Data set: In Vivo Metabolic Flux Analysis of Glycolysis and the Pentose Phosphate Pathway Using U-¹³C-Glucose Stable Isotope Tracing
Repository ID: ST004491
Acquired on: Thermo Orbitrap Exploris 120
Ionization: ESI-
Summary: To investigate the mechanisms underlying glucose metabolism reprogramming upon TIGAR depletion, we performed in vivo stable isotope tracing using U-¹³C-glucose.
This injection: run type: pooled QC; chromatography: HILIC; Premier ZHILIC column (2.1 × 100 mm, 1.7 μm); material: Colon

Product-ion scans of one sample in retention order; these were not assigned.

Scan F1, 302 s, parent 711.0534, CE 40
[
m/z 79.0449, abundance 27
m/z 126.8907, abundance 36
m/z 181.0608, abundance 35
m/z 201.0715, abundance 459
m/z 201.0930, abundance 48
m/z 202.0788, abundance 981
m/z 203.0870, abundance 999
m/z 328.0594, abundance 177
m/z 344.0338, abundance 137
]

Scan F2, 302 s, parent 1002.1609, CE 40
[
m/z 128.0358, abundance 54
m/z 181.0596, abundance 42
m/z 201.0718, abundance 342
m/z 202.0788, abundance 999
m/z 203.0870, abundance 906
m/z 250.0841, abundance 52
m/z 266.7786, abundance 34
m/z 328.0594, abundance 375
m/z 344.0322, abundance 34
m/z 444.2657, abundance 31
m/z 639.4277, abundance 35
m/z 673.0911, abundance 39
m/z 695.0782, abundance 142
m/z 932.4244, abundance 33
]

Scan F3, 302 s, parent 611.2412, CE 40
[
m/z 59.0141, abundance 30
m/z 75.9045, abundance 29
m/z 100.0399, abundance 32
m/z 101.0242, abundance 34
m/z 123.9272, abundance 33
m/z 201.0710, abundance 383
m/z 202.0788, abundance 999
m/z 203.0868, abundance 902
m/z 611.2471, abundance 56
]

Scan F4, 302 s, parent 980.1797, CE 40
[
m/z 128.0355, abundance 64
m/z 143.0467, abundance 82
m/z 160.0073, abundance 43
m/z 201.0715, abundance 425
m/z 202.0788, abundance 980
m/z 203.0867, abundance 999
m/z 210.0869, abundance 32
m/z 254.0783, abundance 33
m/z 272.0889, abundance 33
m/z 306.0768, abundance 304
m/z 328.0607, abundance 50
m/z 475.7060, abundance 30
m/z 673.0912, abundance 106
m/z 723.8353, abundance 38
]

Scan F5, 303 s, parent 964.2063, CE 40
[
m/z 117.0016, abundance 28
m/z 128.0362, abundance 32
m/z 143.0465, abundance 50
m/z 201.0718, abundance 480
m/z 202.0788, abundance 939
m/z 203.0871, abundance 999
m/z 272.0888, abundance 30
m/z 306.0761, abundance 190
m/z 433.1475, abundance 29
m/z 463.8836, abundance 30
m/z 657.1066, abundance 36
]

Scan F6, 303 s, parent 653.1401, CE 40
[
m/z 78.9591, abundance 999
m/z 96.9697, abundance 278
m/z 134.0479, abundance 86
m/z 135.0512, abundance 31
m/z 143.0470, abundance 31
m/z 150.9803, abundance 41
m/z 201.0715, abundance 147
m/z 202.0788, abundance 376
m/z 203.0870, abundance 350
m/z 211.0009, abundance 21
m/z 306.0773, abundance 63
m/z 307.0809, abundance 49
m/z 346.0563, abundance 469
m/z 347.0588, abundance 440
]

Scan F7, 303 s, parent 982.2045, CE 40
[
m/z 78.9591, abundance 55
m/z 128.0355, abundance 36
m/z 167.0444, abundance 37
m/z 181.0595, abundance 43
m/z 201.0714, abundance 456
m/z 202.0788, abundance 975
m/z 203.0873, abundance 999
m/z 306.0782, abundance 57
m/z 306.9561, abundance 30
m/z 328.0591, abundance 319
m/z 346.0543, abundance 59
m/z 357.8014, abundance 33
m/z 408.0231, abundance 48
m/z 675.1189, abundance 90
]

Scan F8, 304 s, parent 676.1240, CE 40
[
m/z 78.9590, abundance 223
m/z 96.9698, abundance 72
m/z 128.0352, abundance 53
m/z 150.0176, abundance 50
m/z 167.0442, abundance 82
m/z 181.0595, abundance 80
m/z 201.0712, abundance 413
m/z 202.0788, abundance 999
m/z 203.0868, abundance 999
m/z 207.0382, abundance 62
m/z 328.0590, abundance 583
m/z 329.0612, abundance 423
m/z 346.0565, abundance 71
m/z 347.0597, abundance 84
]

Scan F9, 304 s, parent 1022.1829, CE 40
[
m/z 78.9591, abundance 862
m/z 96.9697, abundance 332
m/z 134.0475, abundance 84
m/z 150.9809, abundance 53
m/z 201.0713, abundance 455
m/z 202.0788, abundance 999
m/z 203.0869, abundance 991
m/z 203.9048, abundance 27
m/z 211.0004, abundance 52
m/z 328.0598, abundance 97
m/z 346.0559, abundance 544
m/z 448.0053, abundance 300
m/z 675.1109, abundance 35
m/z 715.0993, abundance 282
]

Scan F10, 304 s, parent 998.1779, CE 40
[
m/z 78.9594, abundance 79
m/z 143.0467, abundance 44
m/z 191.0008, abundance 22
m/z 201.0715, abundance 466
m/z 202.0788, abundance 999
m/z 203.0872, abundance 934
m/z 304.6920, abundance 25
m/z 306.0772, abundance 114
m/z 345.6899, abundance 24
m/z 346.0566, abundance 83
m/z 423.9974, abundance 35
m/z 611.2755, abundance 29
m/z 691.0865, abundance 64
]

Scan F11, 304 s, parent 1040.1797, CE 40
[
m/z 78.9591, abundance 725
m/z 96.9697, abundance 178
m/z 107.0610, abundance 22
m/z 134.0477, abundance 71
m/z 149.1329, abundance 23
m/z 150.9804, abundance 24
m/z 201.0283, abundance 20
m/z 201.0716, abundance 451
m/z 202.0788, abundance 999
m/z 202.9796, abundance 26
m/z 203.0869, abundance 955
m/z 346.0560, abundance 909
m/z 346.1104, abundance 33
m/z 680.1089, abundance 22
]

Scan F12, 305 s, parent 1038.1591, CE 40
[
m/z 78.9592, abundance 460
m/z 96.9699, abundance 130
m/z 134.0481, abundance 60
m/z 168.8129, abundance 23
m/z 201.0714, abundance 432
m/z 202.0788, abundance 950
m/z 203.0871, abundance 999
m/z 211.0032, abundance 23
m/z 219.0839, abundance 21
m/z 346.0560, abundance 440
m/z 450.4629, abundance 21
m/z 463.9779, abundance 60
m/z 691.0850, abundance 39
m/z 731.0745, abundance 71
]

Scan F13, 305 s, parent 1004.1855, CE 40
[
m/z 78.9591, abundance 186
m/z 85.9001, abundance 20
m/z 96.9699, abundance 49
m/z 201.0715, abundance 477
m/z 202.0788, abundance 999
m/z 203.0868, abundance 950
m/z 346.0568, abundance 166
m/z 430.0121, abundance 31
m/z 476.1163, abundance 24
m/z 689.9865, abundance 25
]

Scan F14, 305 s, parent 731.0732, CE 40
[
m/z 78.9591, abundance 644
m/z 96.9697, abundance 203
m/z 134.0479, abundance 89
m/z 201.0713, abundance 368
m/z 202.0788, abundance 999
m/z 203.0869, abundance 981
m/z 219.0802, abundance 22
m/z 296.2435, abundance 22
m/z 346.0557, abundance 581
m/z 367.9629, abundance 24
m/z 410.2710, abundance 23
m/z 463.9746, abundance 39
m/z 518.5993, abundance 24
m/z 563.3884, abundance 25
]

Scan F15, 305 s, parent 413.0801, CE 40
[
m/z 79.9576, abundance 69
m/z 80.9654, abundance 41
m/z 106.9816, abundance 31
m/z 124.0078, abundance 148
m/z 127.0514, abundance 22
m/z 201.0713, abundance 429
m/z 202.0788, abundance 973
m/z 203.0871, abundance 999
m/z 219.0466, abundance 30
m/z 235.0401, abundance 122
m/z 248.0730, abundance 28
m/z 260.0728, abundance 40
m/z 323.0807, abundance 20
m/z 413.0805, abundance 400
]

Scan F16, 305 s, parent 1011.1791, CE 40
[
m/z 78.9591, abundance 58
m/z 191.0382, abundance 22
m/z 201.0713, abundance 465
m/z 201.0930, abundance 41
m/z 202.0788, abundance 997
m/z 203.0868, abundance 999
m/z 219.0822, abundance 26
m/z 528.7408, abundance 23
m/z 664.1194, abundance 45
]

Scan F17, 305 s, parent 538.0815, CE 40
[
m/z 78.9592, abundance 142
m/z 87.0086, abundance 25
m/z 96.9700, abundance 41
m/z 125.0839, abundance 20
m/z 134.0475, abundance 30
m/z 168.1805, abundance 22
m/z 201.0716, abundance 413
m/z 202.0788, abundance 972
m/z 203.0872, abundance 999
m/z 346.0557, abundance 126
]

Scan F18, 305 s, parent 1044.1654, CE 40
[
m/z 78.9591, abundance 280
m/z 96.9700, abundance 77
m/z 121.0689, abundance 23
m/z 201.0714, abundance 504
m/z 202.0788, abundance 973
m/z 202.1029, abundance 47
m/z 203.0869, abundance 999
m/z 253.9970, abundance 24
m/z 328.0598, abundance 56
m/z 346.0560, abundance 259
m/z 430.0034, abundance 27
m/z 433.7930, abundance 24
m/z 646.6520, abundance 22
m/z 697.1046, abundance 94
]

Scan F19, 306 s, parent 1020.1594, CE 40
[
m/z 78.9590, abundance 124
m/z 96.9699, abundance 46
m/z 158.0429, abundance 21
m/z 201.0715, abundance 437
m/z 202.0788, abundance 924
m/z 202.1030, abundance 44
m/z 203.0870, abundance 999
m/z 210.9995, abundance 20
m/z 328.0603, abundance 44
m/z 346.0541, abundance 136
m/z 359.0093, abundance 21
m/z 445.9785, abundance 29
m/z 673.0855, abundance 40
m/z 831.6632, abundance 23
]

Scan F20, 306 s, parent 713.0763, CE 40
[
m/z 59.0141, abundance 41
m/z 78.9590, abundance 295
m/z 96.9699, abundance 62
m/z 100.0405, abundance 42
m/z 134.0476, abundance 39
m/z 167.0445, abundance 32
m/z 181.0597, abundance 46
m/z 201.0714, abundance 448
m/z 202.0788, abundance 999
m/z 203.0870, abundance 878
m/z 207.0393, abundance 27
m/z 238.0814, abundance 30
m/z 328.0594, abundance 128
m/z 346.0555, abundance 301
]

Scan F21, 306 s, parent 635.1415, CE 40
[
m/z 128.0357, abundance 61
m/z 150.0178, abundance 97
m/z 167.0436, abundance 65
m/z 181.0591, abundance 121
m/z 201.0715, abundance 493
m/z 202.0788, abundance 964
m/z 203.0871, abundance 999
m/z 207.0393, abundance 83
m/z 221.0556, abundance 55
m/z 238.0812, abundance 101
m/z 250.0814, abundance 41
m/z 253.0278, abundance 38
m/z 328.0588, abundance 928
m/z 406.1740, abundance 33
]

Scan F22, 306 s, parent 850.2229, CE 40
[
m/z 78.9592, abundance 319
m/z 96.9701, abundance 94
m/z 134.0477, abundance 32
m/z 201.0714, abundance 414
m/z 202.0788, abundance 929
m/z 203.0870, abundance 999
m/z 225.1989, abundance 30
m/z 344.3190, abundance 26
m/z 346.0563, abundance 349
]

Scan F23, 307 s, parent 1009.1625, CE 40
[
m/z 60.0069, abundance 47
m/z 78.9591, abundance 659
m/z 96.9697, abundance 160
m/z 134.0475, abundance 381
m/z 158.9255, abundance 185
m/z 201.0717, abundance 301
m/z 202.0788, abundance 755
m/z 203.0869, abundance 754
m/z 211.0021, abundance 48
m/z 272.9564, abundance 139
m/z 328.0459, abundance 268
m/z 346.0578, abundance 83
m/z 408.0127, abundance 77
m/z 540.0538, abundance 999
]

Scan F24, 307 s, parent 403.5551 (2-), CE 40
[
m/z 78.9591, abundance 999
m/z 96.9697, abundance 85
m/z 134.0473, abundance 365
m/z 158.9252, abundance 109
m/z 174.9801, abundance 32
m/z 201.0716, abundance 108
m/z 202.0788, abundance 212
m/z 203.0873, abundance 203
m/z 211.0009, abundance 39
m/z 272.9582, abundance 33
m/z 315.0235, abundance 40
m/z 336.0316, abundance 31
m/z 339.0803, abundance 42
m/z 728.1507, abundance 43
]

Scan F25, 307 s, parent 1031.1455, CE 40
[
m/z 78.9592, abundance 552
m/z 96.9700, abundance 102
m/z 134.0479, abundance 144
m/z 158.9259, abundance 103
m/z 201.0715, abundance 443
m/z 202.0788, abundance 938
m/z 203.0872, abundance 999
m/z 272.9579, abundance 66
m/z 328.0466, abundance 70
m/z 346.0569, abundance 144
m/z 408.0127, abundance 61
m/z 448.0064, abundance 60
m/z 540.0550, abundance 275
m/z 642.0068, abundance 33
]

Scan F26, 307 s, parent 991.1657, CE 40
[
m/z 78.9590, abundance 464
m/z 96.9703, abundance 47
m/z 134.0474, abundance 93
m/z 201.0715, abundance 436
m/z 202.0788, abundance 970
m/z 203.0871, abundance 999
m/z 211.0022, abundance 79
m/z 306.0767, abundance 105
m/z 312.9506, abundance 67
m/z 328.0530, abundance 58
m/z 448.0018, abundance 136
m/z 490.0128, abundance 48
m/z 540.0535, abundance 208
m/z 562.0370, abundance 156
]

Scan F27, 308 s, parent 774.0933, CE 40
[
m/z 60.0069, abundance 45
m/z 78.9591, abundance 595
m/z 96.9696, abundance 103
m/z 134.0473, abundance 296
m/z 158.9255, abundance 201
m/z 174.9799, abundance 34
m/z 201.0715, abundance 98
m/z 202.0788, abundance 223
m/z 203.0868, abundance 236
m/z 272.9573, abundance 118
m/z 328.0455, abundance 229
m/z 346.0554, abundance 46
m/z 408.0124, abundance 63
m/z 540.0538, abundance 999
]

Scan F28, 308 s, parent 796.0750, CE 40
[
m/z 78.9591, abundance 999
m/z 96.9698, abundance 140
m/z 134.0473, abundance 368
m/z 158.9255, abundance 164
m/z 201.0715, abundance 365
m/z 202.0788, abundance 815
m/z 203.0868, abundance 843
m/z 211.0013, abundance 157
m/z 312.9500, abundance 187
m/z 328.0457, abundance 200
m/z 448.0049, abundance 374
m/z 540.0552, abundance 493
m/z 562.0348, abundance 438
m/z 674.0237, abundance 201
]

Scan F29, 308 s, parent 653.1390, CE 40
[
m/z 78.9592, abundance 807
m/z 96.9697, abundance 219
m/z 134.0474, abundance 217
m/z 135.0512, abundance 94
m/z 158.9262, abundance 92
m/z 201.0714, abundance 458
m/z 202.0788, abundance 999
m/z 203.0870, abundance 987
m/z 272.9580, abundance 54
m/z 306.0777, abundance 56
m/z 328.0462, abundance 82
m/z 329.0491, abundance 182
m/z 346.0560, abundance 405
m/z 541.0569, abundance 429
]

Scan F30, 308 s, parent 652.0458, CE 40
[
m/z 60.0072, abundance 47
m/z 78.9591, abundance 709
m/z 96.9695, abundance 161
m/z 134.0473, abundance 514
m/z 158.9255, abundance 189
m/z 201.0718, abundance 154
m/z 202.0788, abundance 364
m/z 203.0868, abundance 389
m/z 211.0009, abundance 87
m/z 272.9574, abundance 120
m/z 328.0459, abundance 388
m/z 346.0565, abundance 54
m/z 408.0113, abundance 67
m/z 540.0538, abundance 999
]
